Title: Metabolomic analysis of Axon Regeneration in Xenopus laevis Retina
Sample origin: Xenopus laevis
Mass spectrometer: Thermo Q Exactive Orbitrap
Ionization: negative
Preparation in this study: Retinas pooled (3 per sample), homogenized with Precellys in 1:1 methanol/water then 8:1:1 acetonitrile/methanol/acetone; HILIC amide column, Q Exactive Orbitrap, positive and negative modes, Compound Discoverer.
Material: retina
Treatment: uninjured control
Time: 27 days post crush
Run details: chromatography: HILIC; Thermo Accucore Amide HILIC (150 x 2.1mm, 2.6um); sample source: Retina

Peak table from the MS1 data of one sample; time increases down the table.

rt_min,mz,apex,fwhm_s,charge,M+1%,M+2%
1.60,218.881,8.7e3,13,-,-,-
1.60,258.819,7.8e3,4,-,-,-
1.60,339.200,6.8e3,18,-,-,-
1.60,248.922,6.4e3,10,-,-,-
1.60,211.018,6.2e3,7,-,-,-
1.60,131.035,5.7e3,9,-,-,-
1.65,112.981,6.9e3,17,-,-,-
1.67,198.808,1.5e5,18,1,12,-
1.67,197.812,4.9e4,15,-,-,-
1.69,165.000,2.4e5,9,-,-,-
1.69,107.993,2.3e5,8,-,-,-
1.69,146.965,1.5e5,6,-,-,-
1.69,196.811,1.2e5,6,-,-,-
1.69,164.835,1.0e5,19,-,-,-
1.69,197.803,4.3e4,16,-,-,-
1.69,185.865,4.0e4,9,-,-,-
1.69,195.815,2.9e4,18,-,-,-
1.69,177.012,1.5e4,18,-,-,-
1.69,253.827,9.6e3,5,-,-,-
1.69,250.103,9.2e3,5,-,-,-
1.69,256.822,8.2e3,8,-,-,-
1.69,197.780,7.4e3,9,-,-,-
1.70,180.878,1.1e4,16,-,-,-
1.70,87.717,6.0e3,16,-,-,-
1.72,159.869,3.0e4,8,-,-,-
1.72,235.077,1.2e4,18,-,-,-
1.72,395.141,9.2e3,13,-,-,-
1.72,789.424,8.5e3,5,-,-,-
1.72,103.014,7.7e3,5,-,-,-
1.72,105.018,6.4e3,8,-,-,-
1.72,237.084,6.3e3,9,-,-,-
1.72,87.715,5.8e3,17,-,-,-
1.76,212.979,1.8e5,30,-,-,-
1.76,82.971,1.2e5,9,-,-,-
1.76,197.812,4.1e4,9,-,-,-
1.76,129.975,3.5e4,7,-,-,-
1.76,195.816,3.0e4,7,-,-,-
1.76,128.959,2.5e4,15,-,-,-
1.76,102.956,1.2e4,18,-,-,-
1.76,195.818,1.2e4,10,-,-,-
